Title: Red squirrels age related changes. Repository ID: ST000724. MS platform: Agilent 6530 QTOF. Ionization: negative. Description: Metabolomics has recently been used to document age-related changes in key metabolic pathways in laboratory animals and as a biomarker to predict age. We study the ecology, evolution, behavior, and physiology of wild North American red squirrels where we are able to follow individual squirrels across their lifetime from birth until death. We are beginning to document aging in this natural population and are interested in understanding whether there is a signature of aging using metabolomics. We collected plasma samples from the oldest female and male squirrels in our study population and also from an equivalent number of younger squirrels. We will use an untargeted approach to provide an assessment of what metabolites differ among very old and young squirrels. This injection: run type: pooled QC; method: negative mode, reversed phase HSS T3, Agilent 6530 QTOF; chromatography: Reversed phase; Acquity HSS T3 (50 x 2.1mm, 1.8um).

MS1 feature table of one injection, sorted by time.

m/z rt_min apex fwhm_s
730.394 22.66 5.1e3 3
625.427 22.66 4.0e3 3
474.173 22.66 3.7e3 4
618.377 22.66 2.3e3 3
449.149 22.66 2.0e3 5
488.152 22.66 1.9e3 5
641.297 22.66 1.9e3 3
893.570 22.66 1.9e3 4
686.368 22.66 1.5e3 4
325.274 22.66 1.3e3 3
401.289 22.67 4.5e3 4
657.508 22.67 3.9e3 3
373.312 22.67 2.3e3 4
913.586 22.67 2.3e3 5
285.244 22.67 1.8e3 2
965.593 22.67 1.8e3 3
562.335 22.67 1.4e3 9
961.588 22.68 9.2e3 2
775.448 22.68 2.3e3 2
355.286 22.69 3.5e3 4
439.339 22.69 3.3e3 5
437.330 22.69 2.3e3 2
605.443 22.70 1.3e3 3
764.579 22.71 2.8e3 3
287.222 22.71 1.8e3 5
255.233 22.71 1.7e3 2
508.341 22.71 9.3e3 5
587.503 22.71 2.8e3 3
242.219 22.71 2.7e3 3
291.233 22.71 2.4e3 3
962.629 22.71 1.3e3 4
659.506 22.72 6.1e3 3
548.298 22.72 4.3e3 5
653.454 22.73 7.6e3 3
967.633 22.73 6.3e3 2
734.424 22.73 4.9e3 3
476.189 22.73 3.8e3 2
550.351 22.73 1.9e3 3
943.634 22.74 7.9e3 2
690.400 22.74 7.6e3 2
299.259 22.74 6.8e3 3
403.159 22.74 6.6e3 3
685.404 22.74 4.2e3 3
626.322 22.74 3.0e3 3
724.404 22.74 2.8e3 2
490.168 22.74 1.7e3 4
748.416 22.74 1.3e3 2
870.586 22.75 8.3e3 3
673.443 22.75 4.8e3 3
922.642 22.75 3.9e3 2
455.330 22.75 3.7e3 3
422.133 22.75 3.6e3 3
439.207 22.75 2.7e3 3
938.579 22.75 2.0e3 4
683.399 22.75 1.4e3 4
603.431 22.75 1.3e3 5
419.317 22.76 8.7e3 3
466.167 22.76 6.0e3 7
397.210 22.76 4.9e3 2
459.296 22.76 3.7e3 4
852.607 22.76 3.2e3 4
451.340 22.76 2.7e3 11
281.391 22.76 2.6e3 3
907.673 22.76 2.5e3 3
179.056 22.76 2.5e3 5
321.180 22.76 2.0e3 3
131.047 22.76 2.0e3 5
444.154 22.76 1.8e3 5
976.683 22.76 1.7e3 5
682.390 22.76 1.7e3 4
353.205 22.76 1.7e3 4
901.647 22.76 1.5e3 3
934.639 22.76 1.5e3 4
609.471 22.76 1.4e3 4
323.182 22.76 1.3e3 4
293.183 22.76 1.3e3 4
102.934 22.76 1.3e3 7
661.399 22.76 8.8e3 5
442.073 22.76 8.5e3 3
436.125 22.76 7.7e3 2
700.401 22.76 6.0e3 5
662.395 22.76 5.4e3 4
663.397 22.76 5.2e3 5
191.861 22.76 4.5e3 2
193.857 22.76 4.2e3 2
443.317 22.76 4.2e3 6
424.156 22.76 4.2e3 4
877.660 22.76 3.9e3 4
444.070 22.76 3.3e3 2
396.142 22.76 3.3e3 2
117.929 22.76 3.3e3 3
491.348 22.76 2.5e3 5
455.241 22.76 2.4e3 2
215.032 22.76 2.4e3 3
155.866 22.76 2.3e3 4
680.387 22.76 2.3e3 3
725.574 22.76 2.1e3 4
197.809 22.76 2.1e3 2
676.406 22.76 2.0e3 6
963.622 22.76 2.0e3 6
132.868 22.76 1.9e3 19
684.422 22.76 1.7e3 6
492.114 22.76 1.7e3 3
110.977 22.76 1.7e3 4
195.810 22.76 1.6e3 2
965.621 22.76 1.6e3 4
820.380 22.76 1.6e3 3
293.178 22.76 1.5e3 5
893.631 22.76 1.5e3 3
449.321 22.76 1.3e3 6
910.621 22.76 1.3e3 3
883.679 22.77 8.0e3 3
134.894 22.77 7.1e3 5
658.392 22.77 5.9e3 4
584.355 22.77 4.7e3 2
442.155 22.77 4.3e3 3
717.431 22.77 3.9e3 4
405.177 22.77 3.9e3 4
409.187 22.77 3.8e3 4
153.869 22.77 3.6e3 4
951.665 22.77 3.3e3 3
456.141 22.77 3.0e3 4
384.260 22.77 2.7e3 4
641.409 22.77 2.1e3 3
423.231 22.77 2.1e3 2
990.683 22.77 2.0e3 4
750.396 22.77 1.9e3 3
736.382 22.77 1.9e3 2
586.350 22.77 1.8e3 3
681.390 22.77 1.7e3 2
494.107 22.77 1.5e3 2
450.177 22.77 1.4e3 2
488.159 22.77 1.4e3 3
446.330 22.77 1.4e3 3
434.170 22.77 1.3e3 5
473.307 22.78 7.1e3 3
694.430 22.78 3.9e3 4
639.417 22.78 3.1e3 4
653.374 22.78 2.3e3 5
414.130 22.78 2.1e3 4
746.433 22.78 1.9e3 5
652.372 22.78 1.8e3 6
732.426 22.78 1.8e3 5
585.371 22.78 1.5e3 5
754.410 22.78 1.4e3 3
708.441 22.79 4.0e3 4
483.196 22.79 2.5e3 6
433.171 22.79 2.3e3 3
473.168 22.79 1.8e3 5
399.325 22.79 1.7e3 4
707.409 22.79 1.3e3 6
394.182 22.80 2.0e3 6
829.653 22.81 6.8e3 2
566.346 22.81 1.6e3 6
367.159 22.81 1.5e3 3
408.163 22.81 5.2e3 6
674.422 22.81 3.2e3 4
335.221 22.81 2.7e3 4
925.630 22.81 2.5e3 3
531.428 22.81 1.7e3 3
599.507 22.81 1.6e3 4
427.164 22.82 7.3e3 5
417.137 22.82 3.7e3 5
987.678 22.82 2.4e3 3
355.321 22.82 2.3e3 2
477.180 22.82 1.9e3 5
540.331 22.82 1.9e3 6
564.241 22.82 1.8e3 3
542.339 22.82 1.8e3 3
532.303 22.83 5.9e3 3
522.274 22.83 1.9e3 3
421.328 22.83 1.8e3 6
299.259 22.84 8.0e3 3
379.272 22.84 5.4e3 5
467.319 22.84 4.4e3 2
982.710 22.84 2.5e3 3
440.186 22.84 1.9e3 4
522.356 22.84 1.7e3 4
454.187 22.84 1.5e3 6
231.930 22.84 1.3e3 3
494.326 22.85 9.2e3 4
662.414 22.85 3.3e3 3
508.274 22.85 3.2e3 3
668.324 22.85 3.1e3 3
719.359 22.85 1.7e3 4
192.928 22.85 1.6e3 3
377.443 22.85 1.5e3 4
353.304 22.85 1.5e3 3
848.543 22.85 1.4e3 3
595.285 22.86 1.5e3 4
792.611 22.86 3.9e3 3
618.397 22.86 1.9e3 4
443.164 22.86 1.9e3 6
619.404 22.86 1.6e3 4
404.170 22.86 1.4e3 5
848.655 22.87 4.4e3 3
685.443 22.87 2.6e3 5
624.432 22.87 1.6e3 4
731.402 22.87 1.3e3 5
534.320 22.88 6.7e3 3
823.632 22.88 5.5e3 3
873.647 22.88 5.5e3 3
764.617 22.88 5.5e3 3
418.157 22.88 5.3e3 4
412.125 22.88 5.0e3 3
442.169 22.88 4.8e3 5
637.521 22.88 4.8e3 4
613.400 22.88 4.8e3 5
400.158 22.88 4.7e3 4
610.394 22.88 4.6e3 4
385.189 22.88 4.2e3 5
191.861 22.88 3.9e3 2
432.140 22.88 3.9e3 4
811.677 22.88 3.9e3 3
193.857 22.88 3.5e3 3
414.127 22.88 3.5e3 2
653.402 22.88 3.4e3 4
153.869 22.88 3.3e3 3
544.355 22.88 2.9e3 4
722.439 22.88 2.8e3 4
515.354 22.88 2.8e3 3
879.663 22.88 2.6e3 3
898.665 22.88 2.5e3 3
155.866 22.88 2.4e3 3
535.460 22.88 2.3e3 3
409.170 22.88 2.3e3 5
592.413 22.88 2.2e3 4
744.544 22.88 2.2e3 3
622.375 22.88 2.1e3 3
390.130 22.88 2.1e3 3
420.161 22.88 2.1e3 4
450.164 22.88 2.0e3 5
861.688 22.88 2.0e3 3
778.589 22.88 2.0e3 4
353.174 22.88 1.9e3 3
653.531 22.88 1.9e3 4
832.603 22.88 1.9e3 3
628.396 22.88 1.8e3 4
471.343 22.88 1.6e3 3
422.154 22.88 1.6e3 6
485.309 22.88 1.5e3 2
654.388 22.88 1.5e3 5
706.412 22.88 1.5e3 4
351.238 22.88 1.4e3 4
423.150 22.88 1.4e3 5
374.234 22.89 8.7e3 3
429.184 22.89 7.4e3 6
363.209 22.89 7.2e3 3
688.437 22.89 7.1e3 4
668.412 22.89 6.9e3 3
424.149 22.89 6.8e3 3
416.078 22.89 6.3e3 2
669.425 22.89 6.3e3 4
418.072 22.89 6.0e3 3
652.539 22.89 4.9e3 3
675.514 22.89 4.8e3 3
325.191 22.89 4.3e3 3
663.415 22.89 4.2e3 6
713.437 22.89 3.5e3 3
372.142 22.89 3.4e3 3
661.522 22.89 3.4e3 2
611.399 22.89 3.1e3 3
215.033 22.89 3.0e3 4
726.402 22.89 2.9e3 3
658.491 22.89 2.9e3 3
805.658 22.89 2.7e3 3
478.202 22.89 2.6e3 4
728.396 22.89 2.5e3 3
718.431 22.89 2.5e3 2
947.661 22.89 2.5e3 3
431.193 22.89 2.3e3 7
479.372 22.89 2.3e3 2
483.306 22.89 2.2e3 7
923.667 22.89 2.2e3 4
642.407 22.89 1.9e3 3
738.436 22.89 1.9e3 5
504.174 22.89 1.9e3 3
806.649 22.89 1.8e3 3
720.437 22.89 1.8e3 5
499.363 22.89 1.7e3 3
929.674 22.89 1.7e3 3
634.487 22.89 1.6e3 2
891.622 22.89 1.5e3 2
758.438 22.89 1.4e3 4
524.293 22.89 1.4e3 7
863.622 22.89 1.4e3 3
612.386 22.89 1.3e3 3
488.157 22.89 1.3e3 3
679.408 22.89 1.3e3 5
405.171 22.90 6.9e3 4
387.206 22.90 6.6e3 3
712.434 22.90 4.1e3 3
684.441 22.90 3.9e3 4
448.149 22.90 3.8e3 2
459.195 22.90 3.5e3 5
441.230 22.90 2.7e3 4
719.443 22.90 2.5e3 3
449.162 22.90 2.2e3 5
702.422 22.90 2.1e3 4
660.410 22.90 2.1e3 3
737.427 22.90 2.1e3 4
591.430 22.90 2.0e3 3
897.649 22.90 1.8e3 2
464.182 22.90 1.7e3 11
468.165 22.90 1.5e3 4
734.454 22.90 1.5e3 4
455.190 22.90 1.3e3 3
744.441 22.90 1.3e3 3
736.431 22.91 1.4e3 5
384.163 22.91 4.6e3 5
383.105 22.91 2.1e3 5
293.248 22.92 9.3e3 2
403.164 22.92 5.9e3 2
393.139 22.92 3.9e3 5
492.357 22.92 1.7e3 10
385.103 22.92 1.4e3 5
471.154 22.92 1.4e3 6
478.327 22.93 1.9e3 5
508.334 22.93 1.6e3 4
620.409 22.94 2.6e3 2
695.437 22.94 1.3e3 7
435.181 22.95 4.0e3 5
609.476 22.95 2.1e3 3
475.184 22.95 1.7e3 7
721.461 22.96 7.5e3 3
407.193 22.96 5.7e3 5
613.522 22.96 5.5e3 3
355.265 22.96 5.0e3 3
599.359 22.96 4.7e3 6
128.949 22.96 4.5e3 9
643.446 22.96 4.3e3 4
379.175 22.96 4.2e3 4
367.243 22.96 4.1e3 6
715.442 22.96 3.7e3 5
98.939 22.96 3.5e3 4
843.637 22.96 3.5e3 3
485.211 22.96 3.5e3 6
397.206 22.96 3.3e3 4
711.453 22.96 3.2e3 5
502.174 22.96 2.9e3 4
657.400 22.96 2.8e3 6
645.441 22.96 2.7e3 4
409.122 22.96 2.7e3 5
407.121 22.96 2.2e3 4
525.377 22.96 2.1e3 2
115.921 22.96 1.9e3 11
688.454 22.96 1.8e3 5
441.245 22.96 1.5e3 4
114.934 22.96 1.5e3 4
477.313 22.96 1.4e3 3
337.152 22.96 9.2e3 4
926.703 22.96 8.3e3 4
444.173 22.96 8.2e3 4
662.424 22.96 8.0e3 4
191.860 22.96 7.2e3 3
704.430 22.96 6.8e3 5
193.857 22.96 6.7e3 3
957.710 22.96 6.4e3 4
468.182 22.96 6.0e3 6
883.707 22.96 5.8e3 3
426.173 22.96 5.7e3 4
458.153 22.96 5.7e3 4
951.693 22.96 5.3e3 4
398.157 22.96 5.2e3 3
471.347 22.96 4.7e3 3
605.376 22.96 4.6e3 5
473.362 22.96 4.6e3 3
215.032 22.96 4.1e3 3
644.438 22.96 4.0e3 4
305.180 22.96 3.8e3 3
447.347 22.96 3.8e3 3
591.461 22.96 3.6e3 3
461.314 22.96 3.5e3 3
752.406 22.96 3.1e3 5
680.431 22.96 3.1e3 5
969.666 22.96 3.0e3 3
684.419 22.96 2.6e3 4
804.612 22.96 2.6e3 4
179.056 22.96 2.6e3 4
589.449 22.96 2.5e3 5
404.150 22.96 2.5e3 4
685.419 22.96 2.5e3 4
727.608 22.96 2.4e3 4
504.172 22.96 2.3e3 3
195.852 22.96 2.3e3 3
841.617 22.96 2.2e3 4
940.684 22.96 2.1e3 4
423.346 22.96 2.1e3 2
694.433 22.96 2.0e3 4
411.346 22.96 1.9e3 3
676.462 22.96 1.8e3 5
448.163 22.96 1.8e3 4
714.424 22.96 1.8e3 4
380.173 22.96 1.7e3 4
733.416 22.96 1.7e3 6
319.382 22.96 1.7e3 2
677.468 22.96 1.6e3 5
899.677 22.96 1.6e3 3
930.694 22.96 1.6e3 3
418.144 22.96 1.5e3 3
